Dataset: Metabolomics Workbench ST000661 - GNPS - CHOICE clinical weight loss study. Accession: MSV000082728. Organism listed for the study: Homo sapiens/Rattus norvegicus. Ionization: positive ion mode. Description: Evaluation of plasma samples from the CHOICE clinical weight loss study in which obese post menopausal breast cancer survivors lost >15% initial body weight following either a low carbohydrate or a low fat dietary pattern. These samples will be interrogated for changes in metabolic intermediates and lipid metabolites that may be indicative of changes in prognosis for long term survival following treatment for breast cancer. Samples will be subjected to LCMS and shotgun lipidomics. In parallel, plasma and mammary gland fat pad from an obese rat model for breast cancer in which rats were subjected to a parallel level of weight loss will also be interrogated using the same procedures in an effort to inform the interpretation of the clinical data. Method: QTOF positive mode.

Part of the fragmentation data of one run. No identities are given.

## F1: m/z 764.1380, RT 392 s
184.0715: 0.23 / 548.5370: 0.04 / 570.5179: 0.59 / 579.5090: 0.22 / 579.5391: 1.00 / 622.5130: 0.18 / 694.5228: 0.14

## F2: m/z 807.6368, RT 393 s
184.0731: 0.62 / 185.0764: 0.04 / 624.5021: 0.03 / 748.4924: 0.05 / 807.6292: 1.00

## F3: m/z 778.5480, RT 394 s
184.0734: 0.16 / 327.2933: 0.02 / 637.5200: 0.52 / 778.5486: 1.00

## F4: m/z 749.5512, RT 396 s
184.0745: 0.04 / 266.2790: 0.05 / 267.2890: 0.06 / 280.2735: 0.06 / 364.2627: 0.38 / 365.2672: 0.32 / 385.2733: 0.78 / 386.2771: 1.00 / 608.5142: 0.31 / 747.2097: 0.06

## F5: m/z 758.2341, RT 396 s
125.0007: 0.05 / 184.0736: 1.00

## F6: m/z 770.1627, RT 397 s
125.0003: 0.08 / 184.0736: 1.00 / 185.0772: 0.13 / 760.5822: 0.27 / 761.5938: 0.13 / 762.5889: 0.07

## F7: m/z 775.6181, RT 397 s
184.0732: 0.09 / 292.3021: 0.04 / 385.2743: 0.83 / 386.2764: 1.00 / 390.2773: 0.49 / 391.2808: 0.37 / 508.2835: 0.04 / 509.2837: 0.07 / 633.5181: 0.03 / 634.5234: 0.42

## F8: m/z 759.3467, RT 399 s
125.0019: 0.04 / 184.0738: 1.00 / 185.0764: 0.16

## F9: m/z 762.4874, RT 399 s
125.0013: 0.04 / 184.0745: 1.00 / 185.0771: 0.29 / 186.0786: 0.11 / 760.1722: 0.05

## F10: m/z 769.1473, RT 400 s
125.0016: 0.05 / 184.0740: 1.00 / 627.5258: 0.04 / 760.5868: 0.79 / 761.5786: 0.03 / 766.1568: 0.04

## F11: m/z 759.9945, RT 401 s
124.9990: 0.04 / 184.0733: 1.00 / 185.0766: 0.20 / 186.0784: 0.07 / 741.6128: 0.03

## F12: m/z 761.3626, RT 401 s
125.0004: 0.05 / 184.0737: 1.00 / 185.0766: 0.08

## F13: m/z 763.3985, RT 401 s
86.0981: 0.03 / 124.9996: 0.06 / 184.0730: 1.00 / 185.0767: 0.34 / 186.0770: 0.21 / 761.5500: 0.03 / 761.6143: 0.03

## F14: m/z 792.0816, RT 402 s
124.9991: 0.09 / 184.0741: 1.00 / 478.3590: 0.06 / 593.5529: 0.05 / 783.5706: 0.08 / 792.0855: 0.35

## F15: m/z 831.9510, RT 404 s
125.0006: 0.04 / 184.0726: 1.00 / 185.0752: 0.12 / 504.3336: 0.11 / 648.5703: 0.06 / 772.5644: 0.13 / 773.6014: 0.05 / 810.6041: 0.41 / 810.6341: 0.05 / 811.5973: 0.60

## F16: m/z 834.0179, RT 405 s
184.0740: 1.00 / 628.5369: 0.06 / 649.5209: 0.12 / 650.5188: 0.51 / 774.5094: 0.46 / 774.5481: 0.03 / 831.9393: 0.05 / 831.9779: 0.05

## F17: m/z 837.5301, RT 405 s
184.0735: 1.00 / 185.0760: 0.21 / 186.0776: 0.10 / 834.9595: 0.05

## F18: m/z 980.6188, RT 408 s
184.0731: 0.11 / 786.5992: 1.00 / 980.6270: 0.21

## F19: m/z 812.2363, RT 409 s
125.0002: 0.08 / 184.0735: 1.00 / 185.0763: 0.15 / 809.0156: 0.03

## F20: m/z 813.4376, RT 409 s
125.0014: 0.03 / 184.0733: 1.00 / 185.0761: 0.34 / 186.0782: 0.18

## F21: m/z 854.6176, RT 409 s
125.0022: 0.03 / 184.0734: 0.53 / 836.6190: 0.16 / 854.6220: 1.00

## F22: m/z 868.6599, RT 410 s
184.0741: 0.15 / 810.5996: 1.00 / 868.6526: 0.06

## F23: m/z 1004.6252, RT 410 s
184.0746: 0.14 / 810.6001: 1.00 / 1004.6204: 0.19

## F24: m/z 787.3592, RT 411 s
125.0009: 0.05 / 184.0743: 1.00 / 185.0768: 0.09

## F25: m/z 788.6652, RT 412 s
125.0007: 0.05 / 184.0742: 1.00 / 185.0769: 0.44 / 186.0784: 0.19 / 786.1018: 0.11

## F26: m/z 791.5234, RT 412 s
184.0736: 0.93 / 184.0991: 0.04 / 185.0778: 0.62 / 186.0785: 0.54 / 187.0802: 0.10 / 605.5404: 0.06 / 605.5604: 0.08 / 606.5497: 1.00 / 606.6005: 0.04 / 651.5308: 0.38

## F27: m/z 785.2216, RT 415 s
98.9901: 0.03 / 184.0729: 1.00 / 185.0738: 0.06 / 502.3228: 0.04 / 506.3537: 0.03 / 604.5504: 0.04 / 782.1293: 0.04 / 783.5699: 0.04

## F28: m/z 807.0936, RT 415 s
125.0009: 0.05 / 125.0214: 0.04 / 184.0738: 1.00 / 184.0986: 0.03 / 502.3416: 0.08 / 506.3596: 0.36 / 651.5503: 0.09 / 786.5982: 0.47

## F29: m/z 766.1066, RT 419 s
184.0726: 0.41 / 310.3166: 0.03 / 341.3081: 0.05 / 504.3394: 0.04 / 580.5461: 0.06 / 603.5324: 1.00 / 624.5034: 0.06

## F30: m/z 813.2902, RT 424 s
125.0007: 0.05 / 184.0739: 1.00 / 185.0768: 0.06 / 810.0572: 0.03 / 811.0352: 0.05

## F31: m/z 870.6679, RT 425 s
184.0730: 0.16 / 812.6152: 1.00

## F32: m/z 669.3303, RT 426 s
252.2721: 0.05 / 252.2875: 0.04 / 264.2710: 1.00 / 282.2792: 0.15 / 669.3311: 0.07

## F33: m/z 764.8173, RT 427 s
125.0009: 0.04 / 184.0744: 1.00 / 185.0773: 0.34 / 186.0788: 0.14 / 579.5341: 0.09 / 762.1812: 0.06

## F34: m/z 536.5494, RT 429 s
252.2737: 0.07 / 253.2716: 0.10 / 264.2698: 0.62 / 265.2717: 1.00 / 266.2762: 0.57 / 282.2797: 0.08 / 283.2845: 0.12 / 284.2874: 0.10 / 506.5202: 0.06 / 518.5168: 0.22

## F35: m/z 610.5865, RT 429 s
59.0646: 0.36 / 264.2688: 0.12 / 311.2620: 0.03 / 338.2808: 0.14 / 534.5245: 0.06 / 574.5087: 0.09 / 575.4780: 0.22 / 575.5018: 0.20 / 592.5727: 0.08 / 610.5882: 1.00

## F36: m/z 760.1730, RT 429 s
125.0024: 0.05 / 184.0740: 1.00 / 741.6274: 0.04 / 757.2254: 0.04

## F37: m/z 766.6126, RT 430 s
184.0742: 0.16 / 185.0776: 0.05 / 186.0789: 0.05 / 187.0804: 0.01 / 580.5400: 0.02 / 581.5432: 0.05 / 625.5286: 0.01 / 707.5579: 0.01 / 764.1685: 0.03 / 766.6113: 1.00

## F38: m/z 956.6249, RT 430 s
184.0735: 0.12 / 762.5983: 1.00 / 956.6305: 0.21

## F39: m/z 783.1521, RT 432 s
124.9990: 0.08 / 184.0722: 1.00 / 184.0910: 0.32 / 385.2769: 0.53 / 599.5165: 0.09 / 599.5641: 0.36 / 641.5400: 0.28 / 723.5433: 0.99 / 781.6207: 0.52

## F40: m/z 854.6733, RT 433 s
184.0728: 0.14 / 796.6176: 1.00 / 854.6677: 0.18

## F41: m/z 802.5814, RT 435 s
184.0739: 0.23 / 185.0801: 0.04 / 333.3166: 0.02 / 385.2751: 0.44 / 418.3102: 0.26 / 508.2833: 0.02 / 661.5447: 0.07 / 661.5635: 0.05 / 784.5597: 0.02 / 802.5775: 1.00

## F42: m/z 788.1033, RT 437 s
125.0006: 0.05 / 184.0736: 1.00 / 185.0769: 0.22 / 186.0784: 0.09 / 579.5349: 0.09 / 769.6472: 0.03

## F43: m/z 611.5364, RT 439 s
133.1003: 0.03 / 189.1652: 0.04 / 264.2234: 0.02 / 307.2979: 0.14 / 356.0717: 0.03 / 569.2822: 0.02 / 576.4922: 0.09 / 611.5406: 1.00

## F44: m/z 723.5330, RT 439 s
580.5441: 0.26 / 581.5432: 0.24 / 582.5425: 1.00

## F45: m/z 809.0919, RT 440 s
125.0034: 0.04 / 184.0735: 1.00 / 625.5724: 0.15 / 749.5609: 0.38

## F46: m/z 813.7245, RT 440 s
184.0736: 1.00 / 185.0763: 0.29 / 186.0774: 0.11 / 795.6644: 0.06 / 811.0836: 0.03

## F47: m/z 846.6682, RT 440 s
184.0731: 0.52 / 787.5579: 0.04 / 788.6123: 1.00

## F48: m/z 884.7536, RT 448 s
86.1003: 0.04 / 184.0740: 0.06 / 198.0873: 0.03 / 701.5417: 0.01 / 813.6390: 0.01 / 813.6805: 0.04 / 826.6570: 0.11 / 826.6979: 0.04 / 854.6390: 0.02 / 884.7584: 1.00

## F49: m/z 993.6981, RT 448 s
184.0739: 0.15 / 799.6669: 1.00 / 993.6946: 0.27

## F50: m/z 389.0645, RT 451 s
116.9683: 0.34 / 134.9793: 0.05 / 195.0362: 1.00 / 371.0553: 0.14 / 389.0657: 0.05

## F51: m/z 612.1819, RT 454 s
221.0943: 0.04 / 283.0513: 0.06 / 313.2666: 0.09 / 314.2771: 0.05 / 337.2718: 0.11 / 355.0695: 0.14 / 357.0696: 0.20 / 417.0374: 0.05 / 576.4951: 0.18 / 612.1812: 1.00

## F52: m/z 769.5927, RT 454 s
184.0733: 0.17 / 185.0795: 0.04 / 610.5981: 0.04 / 628.5375: 0.14 / 628.5771: 0.09 / 628.6112: 0.03 / 769.5880: 1.00

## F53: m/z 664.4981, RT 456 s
384.1460: 0.05 / 439.2031: 0.11 / 440.2040: 0.17 / 495.2622: 0.33 / 496.2674: 0.69 / 551.3284: 0.20 / 552.3297: 0.69 / 607.3872: 0.11 / 608.3917: 1.00 / 662.3452: 0.04

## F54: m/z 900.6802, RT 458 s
184.0737: 0.22 / 185.0752: 0.01 / 586.3093: 0.01 / 602.3705: 0.05 / 602.3878: 0.02 / 829.7054: 0.04 / 842.6666: 0.03 / 897.8741: 0.04 / 900.6746: 1.00

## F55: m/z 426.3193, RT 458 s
86.1010: 0.02 / 118.9233: 0.02 / 136.9316: 0.01 / 162.9461: 0.18 / 162.9606: 0.07 / 222.0211: 0.04 / 264.2696: 0.15 / 417.3112: 0.18 / 417.3335: 0.04 / 426.3200: 1.00

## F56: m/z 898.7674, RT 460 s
86.0989: 0.05 / 184.0730: 0.13 / 198.0900: 0.03 / 550.3417: 0.01 / 827.6979: 0.04 / 838.6013: 0.01 / 839.5778: 0.01 / 868.6572: 0.02 / 898.7714: 1.00

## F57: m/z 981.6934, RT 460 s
184.0736: 0.18 / 787.6692: 1.00 / 981.7021: 0.16

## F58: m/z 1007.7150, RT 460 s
184.0727: 0.16 / 813.6829: 1.00 / 1007.7115: 0.22

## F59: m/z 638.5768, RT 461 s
337.2724: 0.13 / 338.2771: 0.22 / 339.2866: 0.34 / 340.2953: 0.23 / 341.2966: 0.16 / 603.5258: 1.00 / 621.5358: 0.20

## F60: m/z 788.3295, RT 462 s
125.0001: 0.05 / 184.0738: 1.00 / 185.0771: 0.05 / 769.6544: 0.06 / 770.6600: 0.03

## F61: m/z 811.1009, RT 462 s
184.0720: 0.17 / 264.2764: 0.03 / 626.5739: 0.06 / 627.5883: 0.95 / 750.5656: 0.05 / 750.5964: 0.04 / 751.5790: 1.00 / 751.6295: 0.05

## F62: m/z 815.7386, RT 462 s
184.0743: 1.00 / 185.0770: 0.30 / 186.0783: 0.11 / 797.6805: 0.06 / 813.1030: 0.05

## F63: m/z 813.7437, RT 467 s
125.0004: 0.05 / 184.0738: 1.00 / 795.6727: 0.11 / 811.1051: 0.11

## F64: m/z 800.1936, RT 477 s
184.0721: 1.00 / 217.0241: 0.16 / 264.2671: 0.38 / 412.0453: 0.07

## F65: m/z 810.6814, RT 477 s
184.0729: 0.46 / 264.2677: 0.24 / 600.6042: 0.04 / 612.6081: 0.10 / 616.5640: 0.06 / 627.5894: 0.05 / 630.6180: 0.39 / 648.6339: 0.04 / 751.5876: 0.04 / 792.6689: 1.00

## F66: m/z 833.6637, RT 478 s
184.0732: 1.00 / 238.9983: 0.05 / 650.6422: 0.03 / 692.6030: 0.04 / 774.5745: 0.09 / 774.6311: 0.04 / 831.0611: 0.05

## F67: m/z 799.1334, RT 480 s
217.0203: 0.45 / 411.0461: 1.00 / 605.0615: 0.08 / 605.0793: 0.25 / 781.0833: 0.15

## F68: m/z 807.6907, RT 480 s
184.0740: 0.08 / 387.2935: 0.02 / 420.3202: 0.02 / 618.6319: 0.02 / 624.5774: 0.02 / 624.6290: 0.09 / 748.5007: 0.02 / 748.6221: 0.25 / 805.1188: 0.03 / 807.6940: 1.00

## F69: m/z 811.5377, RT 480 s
184.0733: 0.30 / 185.0769: 0.05 / 217.0178: 0.44 / 262.2540: 0.06 / 617.5115: 1.00 / 630.6213: 0.05 / 631.6194: 0.23 / 752.5861: 0.07 / 793.6729: 0.42 / 811.5440: 0.61

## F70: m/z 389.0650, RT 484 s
116.9685: 0.34 / 134.9791: 0.05 / 195.0358: 1.00 / 371.0522: 0.19 / 389.0650: 0.06

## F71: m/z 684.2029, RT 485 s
147.0649: 0.02 / 207.0325: 0.05 / 221.0903: 0.06 / 266.9969: 0.03 / 281.0506: 0.05 / 341.0186: 0.20 / 355.0678: 0.13 / 400.9847: 0.03 / 429.0895: 0.30 / 684.2024: 1.00

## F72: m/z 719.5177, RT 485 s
319.2003: 0.02 / 321.2103: 0.43 / 333.2068: 0.02 / 339.2181: 0.09 / 377.2307: 0.02 / 395.2464: 0.03 / 404.3367: 0.03 / 603.4847: 0.03 / 659.4921: 0.60 / 719.5136: 1.00

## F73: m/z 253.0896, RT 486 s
59.0646: 0.42 / 116.9687: 0.75 / 134.9783: 0.08 / 152.9904: 0.04 / 195.0357: 1.00 / 253.0877: 0.08

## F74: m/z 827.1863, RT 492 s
184.0730: 0.11 / 615.6540: 0.03 / 632.6288: 0.07 / 633.6367: 0.03 / 655.6049: 0.03 / 778.5898: 0.04 / 779.6116: 0.05 / 815.7101: 0.20 / 816.7029: 0.26 / 827.1854: 1.00

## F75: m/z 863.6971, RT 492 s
184.0738: 0.02 / 556.3391: 0.01 / 669.5806: 0.02 / 680.6266: 0.13 / 804.6219: 0.22 / 805.2827: 0.01 / 837.7002: 0.02 / 853.7088: 0.01 / 861.0066: 0.02 / 863.6908: 1.00

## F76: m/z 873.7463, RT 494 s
184.0737: 0.26 / 814.5858: 0.08 / 815.7009: 1.00 / 873.7435: 0.18

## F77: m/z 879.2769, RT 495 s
125.0012: 0.05 / 184.0736: 1.00 / 875.8939: 0.03 / 875.9167: 0.04

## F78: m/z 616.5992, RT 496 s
236.2375: 0.03 / 250.2512: 0.24 / 250.2766: 0.02 / 262.2529: 0.05 / 264.2688: 0.04 / 268.2593: 0.02 / 586.5845: 0.02 / 598.5975: 0.13 / 614.6633: 0.02 / 616.6014: 1.00

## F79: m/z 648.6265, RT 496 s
250.2541: 0.04 / 264.2650: 0.04 / 266.2839: 0.12 / 282.2809: 0.03 / 612.6121: 0.03 / 630.6151: 0.78 / 648.6249: 1.00

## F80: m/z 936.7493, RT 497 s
184.0732: 0.11 / 851.6984: 0.05 / 878.7010: 1.00 / 936.7510: 0.23

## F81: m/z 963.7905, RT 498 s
86.0986: 0.03 / 184.0733: 0.04 / 282.2821: 0.06 / 866.6644: 0.02 / 866.6851: 0.07 / 878.6960: 0.02 / 892.7251: 0.03 / 903.6520: 0.03 / 905.7163: 0.22 / 963.7884: 1.00

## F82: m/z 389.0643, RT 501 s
116.9691: 0.35 / 134.9790: 0.05 / 195.0365: 1.00 / 371.0544: 0.17 / 389.0656: 0.05

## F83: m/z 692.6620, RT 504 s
59.0712: 0.09 / 264.2796: 0.02 / 280.2592: 0.11 / 657.5900: 0.07 / 674.6526: 0.21 / 692.6574: 1.00

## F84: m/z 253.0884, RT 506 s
59.0641: 0.39 / 88.9389: 0.03 / 114.9528: 0.05 / 116.9685: 0.80 / 134.9789: 0.06 / 152.9909: 0.03 / 195.0353: 1.00 / 253.0881: 0.10

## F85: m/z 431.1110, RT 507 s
116.9683: 0.17 / 134.9798: 0.05 / 195.0351: 0.57 / 237.0823: 1.00 / 431.1149: 0.08

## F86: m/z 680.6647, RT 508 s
59.0637: 0.16 / 381.2982: 0.03 / 383.3212: 0.01 / 463.3930: 0.04 / 604.6011: 0.03 / 662.6320: 0.01 / 663.4699: 0.04 / 670.6071: 0.12 / 670.6307: 0.02 / 680.6606: 1.00

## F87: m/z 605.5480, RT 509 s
236.2370: 0.09 / 237.2379: 0.06 / 250.2516: 0.03 / 251.2554: 0.03 / 264.2681: 0.27 / 265.2709: 0.23 / 282.2786: 0.04 / 575.5977: 0.03 / 587.5986: 0.11 / 605.5499: 1.00

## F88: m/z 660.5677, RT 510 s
606.6266: 0.04 / 642.6392: 0.20 / 658.5058: 0.09 / 660.5636: 1.00

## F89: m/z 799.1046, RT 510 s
217.0178: 0.63 / 393.0364: 0.04 / 411.0457: 1.00 / 587.0554: 0.13 / 605.0760: 0.27 / 781.0761: 0.09 / 799.1040: 0.17

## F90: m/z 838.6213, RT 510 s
217.0181: 0.11 / 644.5946: 1.00 / 655.6083: 0.05 / 761.5005: 0.04 / 779.6112: 0.13 / 838.6225: 0.88

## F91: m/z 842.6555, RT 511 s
116.9699: 0.06 / 184.0736: 0.11 / 195.0356: 0.97 / 630.6055: 0.05 / 648.6332: 0.05 / 842.6673: 1.00

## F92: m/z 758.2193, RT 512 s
147.0655: 0.02 / 221.0841: 0.04 / 281.0508: 0.17 / 326.9660: 0.02 / 341.0176: 0.08 / 355.0689: 0.06 / 415.0362: 0.06 / 429.0880: 0.09 / 503.1047: 0.16 / 758.2194: 1.00

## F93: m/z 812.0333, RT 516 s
184.0728: 0.05 / 441.9858: 0.13 / 515.9101: 0.05 / 575.9550: 0.04 / 618.0038: 1.00 / 812.0379: 0.27

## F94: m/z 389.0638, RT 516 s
116.9688: 0.32 / 134.9789: 0.05 / 195.0365: 1.00 / 371.0540: 0.17 / 389.0641: 0.05

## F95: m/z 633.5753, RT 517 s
266.2864: 0.19 / 267.2865: 0.13 / 269.3107: 0.08 / 284.3010: 0.07 / 285.2977: 0.07 / 340.3527: 0.07 / 606.6347: 0.17 / 615.6242: 0.36 / 615.6508: 0.07 / 633.5797: 1.00

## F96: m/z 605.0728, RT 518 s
217.0174: 1.00 / 411.0468: 0.98 / 587.0478: 0.12 / 605.0797: 0.17

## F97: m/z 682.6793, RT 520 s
59.0624: 0.15 / 195.0340: 0.04 / 609.4070: 0.03 / 619.6124: 0.06 / 619.6370: 0.13 / 624.6561: 0.11 / 672.6068: 0.13 / 682.6810: 1.00

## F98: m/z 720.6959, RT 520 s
59.0634: 0.12 / 184.0726: 0.05 / 369.3556: 0.02 / 579.5302: 0.27 / 579.5705: 0.03 / 619.6229: 0.02 / 644.6249: 0.03 / 703.5009: 0.03 / 703.5579: 0.02 / 720.6951: 1.00

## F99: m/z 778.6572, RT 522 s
193.0176: 0.07 / 221.0470: 0.19 / 461.2967: 0.10 / 473.3330: 0.25 / 489.3236: 0.06 / 713.5765: 0.06 / 725.5875: 0.06 / 743.6193: 1.00 / 761.6451: 0.11 / 778.6508: 0.80

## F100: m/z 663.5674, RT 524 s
264.2666: 0.25 / 327.0873: 0.14 / 383.1394: 0.17 / 439.2001: 0.20 / 495.2588: 0.38 / 495.2760: 0.27 / 551.3307: 0.99 / 607.3920: 0.91 / 644.6516: 0.13 / 645.6363: 1.00

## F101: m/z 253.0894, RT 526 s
59.0642: 0.43 / 114.9533: 0.03 / 116.9686: 0.77 / 134.9786: 0.06 / 152.9896: 0.03 / 195.0359: 1.00 / 253.0884: 0.10

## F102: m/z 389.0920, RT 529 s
116.9687: 0.35 / 134.9788: 0.05 / 195.0366: 1.00 / 371.0549: 0.18

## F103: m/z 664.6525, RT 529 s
298.3112: 0.05 / 377.2526: 0.03 / 496.2676: 0.09 / 552.3224: 0.07 / 608.3997: 0.04 / 628.6291: 0.04 / 629.5280: 0.09 / 646.6462: 0.83 / 647.5568: 0.05 / 664.6583: 1.00

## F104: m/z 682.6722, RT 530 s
383.3135: 0.49 / 409.3309: 0.27 / 437.3620: 0.35 / 439.3791: 0.09 / 465.3891: 0.12 / 495.4276: 0.08 / 549.4868: 0.23 / 577.5182: 0.21 / 664.6565: 0.29 / 682.6630: 1.00

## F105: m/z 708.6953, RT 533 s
59.0642: 0.16 / 264.2683: 0.02 / 409.3311: 0.02 / 411.3485: 0.05 / 463.3751: 0.03 / 491.4086: 0.04 / 519.4398: 0.02 / 547.4713: 0.02 / 632.6350: 0.04 / 708.6966: 1.00

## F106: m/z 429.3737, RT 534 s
163.1100: 0.09 / 165.0906: 0.28 / 193.0241: 0.11 / 195.0365: 0.24 / 205.1244: 0.12 / 235.0678: 0.30 / 237.0876: 0.07 / 371.0543: 0.36 / 383.3248: 0.09 / 429.3696: 1.00

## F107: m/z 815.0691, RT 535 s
184.0738: 0.05 / 324.9099: 0.07 / 427.0114: 0.50 / 445.0232: 0.06 / 500.9219: 0.04 / 603.0289: 1.00 / 621.0381: 0.90 / 797.0551: 0.73 / 815.0633: 0.38

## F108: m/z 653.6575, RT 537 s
264.2654: 0.08 / 265.2729: 0.14 / 266.2761: 0.18 / 281.3030: 0.08 / 347.1780: 0.08 / 441.2925: 0.17 / 634.6413: 0.08 / 635.6529: 1.00 / 647.4579: 0.93 / 653.6624: 0.85

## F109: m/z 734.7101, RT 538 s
184.0743: 0.29 / 435.3490: 0.44 / 437.3623: 0.92 / 439.3782: 1.00 / 489.3904: 0.79 / 517.4230: 0.95 / 545.4597: 0.50 / 601.5189: 0.39 / 717.5950: 0.34 / 734.7116: 0.65

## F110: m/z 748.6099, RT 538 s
184.0743: 0.05 / 308.2874: 0.02 / 364.2497: 0.04 / 385.2715: 0.04 / 385.2979: 0.03 / 432.3477: 0.16 / 460.3868: 0.02 / 492.3798: 0.04 / 730.5924: 0.02 / 748.6114: 1.00

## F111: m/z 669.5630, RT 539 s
121.1028: 0.01 / 135.1159: 0.03 / 161.1349: 0.01 / 301.2159: 0.06 / 301.2324: 0.02 / 367.3336: 0.03 / 369.3492: 0.28 / 369.3694: 0.04 / 579.3375: 0.03 / 669.5572: 1.00

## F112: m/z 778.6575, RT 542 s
221.0474: 0.19 / 236.2347: 0.05 / 461.2984: 0.06 / 473.3272: 0.35 / 474.4650: 0.05 / 713.5668: 0.06 / 725.6006: 0.10 / 743.6211: 0.76 / 761.6212: 0.09 / 778.6580: 1.00

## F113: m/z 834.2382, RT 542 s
184.0780: 0.04 / 281.0528: 0.06 / 282.0565: 0.04 / 355.0729: 0.16 / 356.0727: 0.09 / 357.0709: 0.08 / 393.0504: 0.06 / 416.0329: 0.05 / 429.0948: 0.05 / 834.2358: 1.00

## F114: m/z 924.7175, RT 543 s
184.0722: 0.04 / 613.4790: 0.25 / 615.4853: 0.02 / 615.5151: 0.03 / 687.6373: 0.01 / 865.6168: 0.01 / 889.6839: 0.01 / 906.5510: 0.02 / 907.6991: 0.11 / 924.7290: 1.00

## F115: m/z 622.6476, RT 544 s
268.2974: 0.08 / 282.3153: 0.11 / 286.3060: 0.02 / 340.3449: 0.01 / 340.3591: 0.02 / 354.3811: 0.04 / 604.6255: 0.09 / 604.6422: 0.04 / 604.6703: 0.02 / 622.6458: 1.00

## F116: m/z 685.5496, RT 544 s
317.2129: 0.08 / 411.3488: 0.04 / 411.3650: 0.02 / 439.3772: 0.10 / 440.3837: 0.18 / 467.4060: 0.10 / 468.4113: 0.20 / 495.4264: 0.02 / 496.4418: 0.06 / 685.5492: 1.00

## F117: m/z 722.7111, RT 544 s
59.0638: 0.12 / 184.0747: 0.03 / 369.3523: 0.08 / 423.3713: 0.02 / 425.3639: 0.05 / 437.3646: 0.02 / 463.3832: 0.04 / 646.6572: 0.09 / 664.6467: 0.04 / 722.7108: 1.00

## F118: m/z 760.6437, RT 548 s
184.0734: 0.96 / 439.3776: 0.11 / 461.3602: 0.10 / 463.3823: 0.11 / 465.3971: 0.06 / 543.4445: 0.05 / 573.4848: 0.10 / 601.5167: 0.16 / 743.6233: 0.06 / 760.6409: 1.00
